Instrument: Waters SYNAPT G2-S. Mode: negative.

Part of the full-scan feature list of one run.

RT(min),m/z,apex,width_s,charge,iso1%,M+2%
9.02,146.922,3.3e2,48,-,-,-
9.08,489.269,6.6e2,36,1,41,-
9.14,473.272,1.2e3,36,-,-,-
9.14,264.157,9.1e2,15,-,-,-
9.14,271.225,4.8e2,33,-,-,-
9.22,473.276,1.1e3,48,-,-,-
9.22,328.899,6.2e2,101,-,-,-
9.22,283.225,4.5e2,23,-,-,-
9.22,260.914,2.8e2,116,-,-,-
9.22,194.923,2.0e2,116,-,-,-
9.28,297.239,1.6e3,25,1,17,-
9.28,309.142,1.3e3,12,-,-,-
9.28,146.938,8.0e2,88,-,-,-
9.28,136.909,2.0e2,36,-,-,-
9.36,269.208,8.2e2,20,-,-,-
9.36,257.208,6.6e2,25,-,-,-
9.36,102.949,5.4e2,84,-,-,-
9.36,312.169,2.7e2,25,-,-,-
9.36,196.901,2.1e2,43,-,-,-
9.41,396.885,6.6e2,68,-,-,-
9.41,341.190,4.6e2,45,-,-,-
9.41,285.241,4.2e2,23,-,-,-
9.41,195.904,3.3e2,56,-,-,-
9.41,442.794,2.8e2,28,-,-,-
9.41,332.175,2.1e2,33,-,-,-
9.49,194.904,1.7e3,137,-,-,-
9.49,102.957,1.6e3,260,-,-,-
9.49,394.884,1.2e3,56,-,-,-
9.49,258.913,9.1e2,53,-,-,-
9.49,256.844,6.6e2,41,-,-,-
9.49,788.738,3.8e2,48,-,-,-
9.49,180.898,3.6e2,45,-,-,-
9.49,311.254,3.6e2,15,-,-,-
9.49,386.855,2.9e2,28,-,-,-
9.49,353.194,2.5e2,45,-,-,-
9.49,374.815,2.0e2,32,-,-,-
9.55,190.927,1.1e3,73,-,-,-
9.55,326.899,1.1e3,60,-,-,-
9.55,494.812,6.4e2,53,-,-,-
9.55,264.854,6.1e2,61,-,-,-
9.55,478.840,5.5e2,48,-,-,-
9.55,377.267,5.4e2,45,-,-,-
9.55,332.840,5.3e2,56,-,-,-
9.55,212.000,5.1e2,53,-,-,-
9.55,294.827,4.3e2,101,-,-,-
9.55,400.826,4.2e2,40,-,-,-
9.55,177.902,4.0e2,36,-,-,-
9.55,682.803,2.6e2,25,-,-,-
9.55,196.022,2.3e2,33,-,-,-
9.55,818.772,2.1e2,40,-,-,-
9.55,720.690,1.7e2,60,-,-,-
9.55,790.669,1.7e2,33,-,-,-
9.61,342.868,1.5e3,73,-,-,-
9.61,216.852,9.4e2,32,-,-,-
9.61,588.885,7.9e2,20,-,-,-
9.61,407.181,6.2e2,40,-,-,-
9.61,104.954,6.1e2,56,-,-,-
9.61,181.990,3.7e2,93,-,-,-
9.61,316.870,3.7e2,49,-,-,-
9.61,100.925,3.5e2,88,-,-,-
9.61,316.778,3.5e2,45,-,-,-
9.61,494.805,3.4e2,45,-,-,-
9.61,614.812,3.3e2,60,-,-,-
9.61,662.817,3.3e2,79,-,-,-
9.61,814.761,3.2e2,23,-,-,-
9.61,165.040,3.0e2,97,-,-,-
9.61,820.704,2.8e2,48,-,-,-
9.61,772.692,2.7e2,33,-,-,-
9.61,484.785,2.6e2,35,-,-,-
9.61,300.809,2.2e2,48,-,-,-
9.61,842.686,2.1e2,20,-,-,-
9.61,132.901,1.9e2,28,-,-,-
9.61,568.741,1.8e2,60,-,-,-
9.61,138.019,1.7e2,36,-,-,-
9.61,644.747,1.6e2,45,-,-,-
9.61,436.777,1.5e2,45,-,-,-
9.61,672.773,1.4e2,28,-,-,-
9.69,327.122,8.6e2,13,-,-,-
9.69,114.934,8.5e2,112,-,-,-
9.69,271.226,6.2e2,28,-,-,-
9.69,199.850,6.0e2,41,-,-,-
9.69,102.933,5.3e2,71,-,-,-
9.69,762.749,3.8e2,40,-,-,-
9.69,134.060,2.8e2,53,-,-,-
9.69,385.933,2.8e2,180,-,-,-
9.69,250.838,2.5e2,108,-,-,-
9.69,196.868,2.3e2,64,-,-,-
9.69,114.990,2.1e2,56,-,-,-
9.69,832.650,1.9e2,33,-,-,-
9.75,431.185,1.2e3,53,-,-,-
9.75,222.839,1.0e3,63,-,-,-
9.75,410.854,9.0e2,53,-,-,-
9.75,137.024,7.4e2,140,-,-,-
9.75,118.927,6.4e2,48,-,-,-
9.75,212.909,6.2e2,115,-,-,-
9.75,630.781,4.2e2,48,-,-,-
9.75,500.842,3.3e2,56,-,-,-
9.75,138.909,3.2e2,73,-,-,-
9.75,840.767,3.2e2,28,-,-,-
9.75,194.044,3.1e2,73,-,-,-
9.75,223.839,3.0e2,48,-,-,-
9.75,834.734,2.9e2,52,-,-,-
9.75,704.713,2.9e2,48,-,-,-
9.75,730.716,2.6e2,48,-,-,-
9.75,128.035,2.6e2,36,-,-,-
9.75,279.161,2.0e2,145,-,-,-
9.75,453.918,2.0e2,28,-,-,-
9.83,341.137,1.9e3,16,-,-,-
9.83,206.896,1.2e3,73,-,-,-
9.83,358.841,9.1e2,53,-,-,-
9.83,568.812,6.3e2,36,-,-,-
9.83,290.856,5.0e2,81,-,-,-
9.83,341.201,4.4e2,43,-,-,-
9.83,562.797,4.2e2,48,-,-,-
9.83,296.887,4.1e2,36,-,-,-
9.83,516.814,4.0e2,48,-,-,-
9.83,782.725,3.6e2,52,-,-,-
9.83,662.729,3.3e2,60,-,-,-
9.83,698.766,3.1e2,92,-,-,-
9.83,546.824,3.1e2,84,-,-,-
9.83,766.753,2.9e2,84,-,-,-
9.83,462.871,2.8e2,101,-,-,-
9.83,756.722,2.8e2,40,-,-,-
9.83,500.753,2.7e2,36,-,-,-
9.83,730.803,2.6e2,60,-,-,-
9.83,554.843,2.1e2,36,-,-,-
9.83,668.760,2.0e2,28,-,-,-
9.88,306.820,1.2e3,60,1,23,-
9.88,426.826,7.1e2,73,-,-,-
9.88,474.834,4.0e2,45,-,-,-
9.88,348.812,3.5e2,60,-,-,-
9.88,272.880,3.4e2,64,-,-,-
9.88,416.797,3.3e2,35,-,-,-
9.88,390.779,3.3e2,44,-,-,-
9.88,176.894,3.3e2,84,-,-,-
9.88,678.785,3.1e2,48,-,-,-
9.88,730.796,2.6e2,43,-,-,-
9.88,296.792,2.5e2,43,-,-,-
9.88,594.741,2.5e2,16,-,-,-
9.88,378.270,2.5e2,28,-,-,-
9.88,195.049,2.4e2,69,-,-,-
9.88,491.351,1.9e2,52,-,-,-
9.88,368.792,1.9e2,40,-,-,-
9.88,724.859,1.8e2,25,-,-,-
9.88,207.896,1.7e2,43,-,-,-
9.96,307.191,8.8e2,53,1,30,-
9.96,442.802,4.0e2,65,-,-,-
9.96,764.736,3.8e2,33,-,-,-
9.96,416.864,3.4e2,33,-,-,-
9.96,275.881,3.4e2,44,-,-,-
9.96,458.772,3.2e2,36,-,-,-
9.96,236.838,3.0e2,56,-,-,-
9.96,808.815,2.8e2,200,-,-,-
9.96,150.056,1.6e2,28,-,-,-
10.02,128.928,6.2e2,104,-,-,-
10.02,510.781,4.9e2,45,-,-,-
10.02,772.782,4.9e2,49,-,-,-
10.02,646.757,4.6e2,76,-,-,-
10.02,238.813,4.0e2,53,-,-,-
10.02,198.864,3.6e2,56,-,-,-
10.02,328.807,3.6e2,51,-,-,-
10.02,656.870,3.3e2,101,-,-,-
10.02,710.733,3.3e2,65,-,-,-
10.02,500.826,3.0e2,23,-,-,-
10.02,202.856,2.5e2,15,-,-,-
10.02,284.839,2.3e2,48,-,-,-
10.02,142.996,2.0e2,36,-,-,-
10.02,213.038,1.5e2,23,-,-,-
10.08,433.181,4.2e2,71,-,-,-
10.08,348.881,4.1e2,28,-,-,-
10.08,280.894,3.8e2,76,-,-,-
10.08,154.947,3.0e2,81,-,-,-
10.08,542.809,2.8e2,45,-,-,-
10.08,254.805,2.5e2,48,-,-,-
10.16,367.152,4.3e2,20,-,-,-
10.22,101.934,9.1e2,153,-,-,-
10.22,390.873,5.5e2,97,-,-,-
10.22,113.989,3.6e2,80,-,-,-
10.22,714.740,2.8e2,49,-,-,-
10.22,238.811,2.6e2,79,-,-,-
10.22,228.900,2.4e2,137,-,-,-
10.22,230.896,2.0e2,25,-,-,-
10.22,250.143,1.8e2,28,-,-,-
10.29,201.858,6.4e2,73,-,-,-
10.29,183.012,5.7e2,104,-,-,-
10.29,142.928,4.7e2,49,-,-,-
10.29,510.871,4.6e2,25,-,-,-
10.29,338.204,3.4e2,44,-,-,-
10.29,374.815,3.2e2,87,-,-,-
10.29,263.957,2.7e2,76,-,-,-
10.29,622.830,2.6e2,23,-,-,-
10.29,808.726,1.6e2,56,-,-,-
10.35,337.201,8.0e2,48,-,-,-
10.35,333.132,6.9e2,33,-,-,-
10.35,369.168,5.5e2,28,-,-,-
10.35,374.807,5.1e2,23,-,-,-
10.35,312.832,4.8e2,48,-,-,-
10.35,292.981,2.6e2,31,-,-,-
10.35,401.907,2.2e2,44,-,-,-
10.35,225.954,2.1e2,61,-,-,-
10.35,294.179,2.0e2,28,-,-,-
10.35,132.899,1.8e2,63,-,-,-
10.35,263.100,1.3e2,36,-,-,-
10.43,542.818,4.9e2,76,-,-,-
10.43,309.170,3.4e2,36,-,-,-
10.43,236.958,3.4e2,81,-,-,-
10.43,578.767,3.2e2,36,-,-,-
10.49,846.705,4.2e2,48,-,-,-
10.49,244.974,3.4e2,192,-,-,-
10.49,830.732,3.3e2,15,-,-,-
10.49,630.780,2.7e2,43,-,-,-
10.49,690.818,2.1e2,53,-,-,-
10.49,768.687,2.0e2,56,-,-,-
10.49,448.826,1.6e2,31,-,-,-
10.49,195.050,1.2e2,28,-,-,-
10.55,333.129,3.3e2,53,-,-,-
10.55,324.886,3.2e2,109,-,-,-
10.55,578.771,3.0e2,64,-,-,-
10.55,476.828,2.8e2,48,-,-,-
10.55,196.023,2.8e2,64,-,-,-
10.55,202.882,2.2e2,25,-,-,-
10.55,830.670,1.2e2,23,-,-,-
10.62,170.943,6.2e2,89,-,-,-
10.62,453.918,3.0e2,40,-,-,-
10.62,202.855,2.8e2,20,-,-,-
10.62,485.860,1.5e2,28,-,-,-
10.68,789.753,4.1e2,36,-,-,-
10.68,694.767,3.1e2,44,-,-,-
10.68,365.135,3.1e2,56,-,-,-
10.68,798.785,2.4e2,84,-,-,-
10.68,448.818,1.8e2,40,-,-,-
10.76,212.000,3.4e2,28,-,-,-
10.76,250.141,2.9e2,67,-,-,-
10.76,172.940,2.5e2,36,-,-,-
10.76,128.035,1.9e2,56,-,-,-
10.82,730.716,2.0e2,67,-,-,-
10.82,562.798,1.8e2,51,-,-,-
10.82,492.804,1.6e2,80,-,-,-
10.90,178.050,1.0e3,176,-,-,-
10.90,179.055,3.1e2,84,-,-,-
10.90,246.036,2.8e2,189,-,-,-
10.90,612.809,2.4e2,24,-,-,-
10.90,554.843,2.1e2,76,-,-,-
10.90,804.639,1.4e2,44,-,-,-
10.90,702.702,1.4e2,31,-,-,-
10.95,141.923,4.6e2,99,-,-,-
10.95,554.850,3.4e2,48,-,-,-
10.95,146.922,2.6e2,33,-,-,-
10.95,364.855,2.4e2,28,-,-,-
10.95,605.865,2.1e2,28,-,-,-
10.95,149.994,1.9e2,84,-,-,-
10.95,602.772,1.4e2,84,-,-,-
11.01,762.744,5.1e2,56,-,-,-
11.01,233.969,2.6e2,108,-,-,-
11.01,256.900,2.2e2,40,-,-,-
11.01,826.787,1.4e2,51,-,-,-
11.09,835.748,2.2e2,44,-,-,-
11.09,622.832,1.9e2,48,-,-,-
11.09,197.990,1.8e2,43,-,-,-
11.15,736.737,4.2e2,24,-,-,-
11.15,376.897,3.7e2,40,-,-,-
11.15,538.873,2.6e2,39,-,-,-
11.15,296.888,2.5e2,49,-,-,-
11.15,848.709,2.4e2,67,-,-,-
11.15,230.897,1.9e2,88,-,-,-
11.15,816.676,1.2e2,31,-,-,-
11.23,181.975,1.6e2,95,-,-,-
11.28,196.946,4.7e2,49,-,-,-
11.28,722.767,4.1e2,36,-,-,-
11.28,444.882,3.0e2,23,-,-,-
11.28,796.690,2.5e2,92,-,-,-
11.28,328.899,1.7e2,48,-,-,-
11.28,167.030,1.7e2,61,-,-,-
11.28,724.857,1.3e2,28,-,-,-
11.28,340.857,1.2e2,31,-,-,-
11.36,652.774,4.9e2,84,-,-,-
11.36,804.728,4.3e2,43,-,-,-
11.36,764.747,3.1e2,112,-,-,-
11.36,758.804,2.6e2,48,-,-,-
11.36,730.806,2.2e2,48,-,-,-
11.36,574.766,2.2e2,15,-,-,-
11.42,840.686,1.5e2,36,-,-,-
11.42,810.686,1.5e2,28,-,-,-
11.42,101.941,1.2e2,36,-,-,-
11.48,720.754,5.3e2,61,-,-,-
11.48,542.812,2.6e2,20,-,-,-
11.48,144.045,2.5e2,56,-,-,-
11.48,752.706,2.4e2,159,-,-,-
11.48,798.700,2.1e2,61,-,-,-
11.48,768.693,2.1e2,44,-,-,-
11.48,516.800,1.7e2,33,-,-,-
11.56,187.096,4.7e2,56,-,-,-
11.56,606.857,2.4e2,67,-,-,-
11.56,654.773,2.2e2,76,-,-,-
11.56,266.146,1.4e2,28,-,-,-
11.61,292.980,2.3e2,43,-,-,-
11.61,353.195,1.9e2,28,-,-,-
11.61,748.768,1.5e2,24,-,-,-
11.61,137.891,1.2e2,31,-,-,-
11.69,553.851,3.2e2,128,-,-,-
11.69,824.778,2.7e2,24,-,-,-
11.69,360.970,2.3e2,36,-,-,-
11.69,402.899,2.2e2,56,-,-,-
11.69,407.180,2.0e2,21,-,-,-
11.75,794.690,2.7e2,131,-,-,-
11.75,201.857,2.0e2,28,-,-,-
11.75,605.860,2.0e2,20,-,-,-
11.75,841.768,1.5e2,40,-,-,-
11.83,846.699,3.9e2,48,-,-,-
11.83,290.856,3.3e2,20,-,-,-
11.83,321.203,2.9e2,36,-,-,-
11.88,317.946,3.9e2,49,-,-,-
11.88,350.893,3.0e2,33,-,-,-
11.88,401.907,3.0e2,56,-,-,-
11.88,165.042,2.8e2,15,-,-,-
11.88,832.721,2.4e2,48,-,-,-
11.88,132.900,1.8e2,44,-,-,-
11.88,822.724,1.6e2,48,-,-,-
11.88,376.900,1.5e2,28,-,-,-
11.94,804.721,5.4e2,76,-,-,-
11.94,789.756,5.2e2,24,-,-,-
11.94,558.791,4.9e2,179,-,-,-
11.94,668.752,4.4e2,104,-,-,-
11.94,848.698,3.4e2,48,-,-,-
11.94,333.920,2.7e2,43,-,-,-
11.94,263.959,2.1e2,41,-,-,-
12.02,279.161,3.7e2,51,-,-,-
12.02,684.729,2.3e2,100,-,-,-
12.02,128.035,2.2e2,43,-,-,-
12.02,518.809,2.0e2,41,-,-,-
12.02,190.926,1.7e2,35,-,-,-
12.08,588.885,4.1e2,125,-,-,-
12.08,490.808,4.0e2,43,-,-,-
12.08,476.830,3.2e2,100,-,-,-
12.08,213.036,2.5e2,96,-,-,-
12.08,324.886,2.4e2,41,-,-,-
12.16,196.023,3.4e2,44,-,-,-
12.16,225.954,3.1e2,76,-,-,-
12.16,644.747,2.9e2,96,-,-,-
12.16,434.845,2.4e2,36,-,-,-
12.16,270.877,1.8e2,40,-,-,-
12.21,730.795,2.7e2,64,-,-,-
12.21,491.349,2.5e2,64,-,-,-
12.21,637.813,2.1e2,20,-,-,-
12.21,754.714,1.8e2,52,-,-,-
12.21,737.737,1.4e2,40,-,-,-
12.29,381.225,7.5e2,31,1,24,-
12.29,157.011,6.6e2,95,-,-,-
12.29,516.810,3.9e2,100,-,-,-
12.29,121.029,2.6e2,48,-,-,-
12.29,842.770,2.1e2,36,-,-,-
12.29,830.747,1.9e2,41,-,-,-
12.29,812.665,1.6e2,20,-,-,-
12.35,349.906,2.0e2,43,-,-,-
12.35,238.833,1.6e2,20,-,-,-
12.41,389.157,3.5e2,33,-,-,-
12.41,489.266,2.8e2,36,-,-,-
12.41,181.991,2.1e2,104,-,-,-
12.41,670.753,1.9e2,72,-,-,-
12.41,832.714,1.7e2,40,-,-,-
12.41,798.789,1.5e2,24,-,-,-
12.49,104.954,5.8e2,36,-,-,-
12.49,138.019,4.8e2,84,-,-,-
12.49,722.772,3.7e2,44,-,-,-
12.49,489.270,3.2e2,36,-,-,-
12.49,402.900,2.7e2,48,-,-,-
12.49,296.869,2.5e2,120,-,-,-
12.49,132.899,2.2e2,56,-,-,-
12.49,179.054,1.8e2,56,-,-,-
12.49,808.805,1.8e2,41,-,-,-
12.49,807.726,1.7e2,48,-,-,-
12.49,244.079,1.2e2,36,-,-,-
12.54,434.849,2.5e2,31,-,-,-
12.54,444.882,1.4e2,52,-,-,-
12.54,426.824,1.4e2,44,-,-,-
12.54,151.012,1.4e2,59,-,-,-
12.62,324.886,4.1e2,59,-,-,-
12.62,796.699,3.0e2,20,-,-,-
12.62,560.790,2.7e2,168,-,-,-
12.62,237.032,2.6e2,64,-,-,-
12.62,700.702,2.0e2,56,-,-,-
12.62,768.689,2.0e2,28,-,-,-
12.68,706.789,4.4e2,41,-,-,-
12.68,220.952,4.4e2,36,-,-,-
12.68,814.751,4.1e2,36,-,-,-
12.68,209.078,3.8e2,108,-,-,-
12.68,197.990,3.3e2,44,-,-,-
12.68,752.715,3.3e2,44,-,-,-
12.68,836.672,1.8e2,40,-,-,-
12.68,689.819,1.7e2,84,-,-,-
12.68,364.854,1.5e2,33,-,-,-
12.68,185.005,1.3e2,49,-,-,-
12.68,730.707,1.2e2,40,-,-,-
12.76,774.773,3.6e2,80,-,-,-
12.76,569.823,2.0e2,64,-,-,-
12.76,789.745,1.8e2,56,-,-,-
12.82,213.013,5.7e2,112,-,-,-
12.82,338.862,3.5e2,51,-,-,-
12.82,263.957,2.6e2,84,-,-,-
12.82,758.798,2.5e2,56,-,-,-
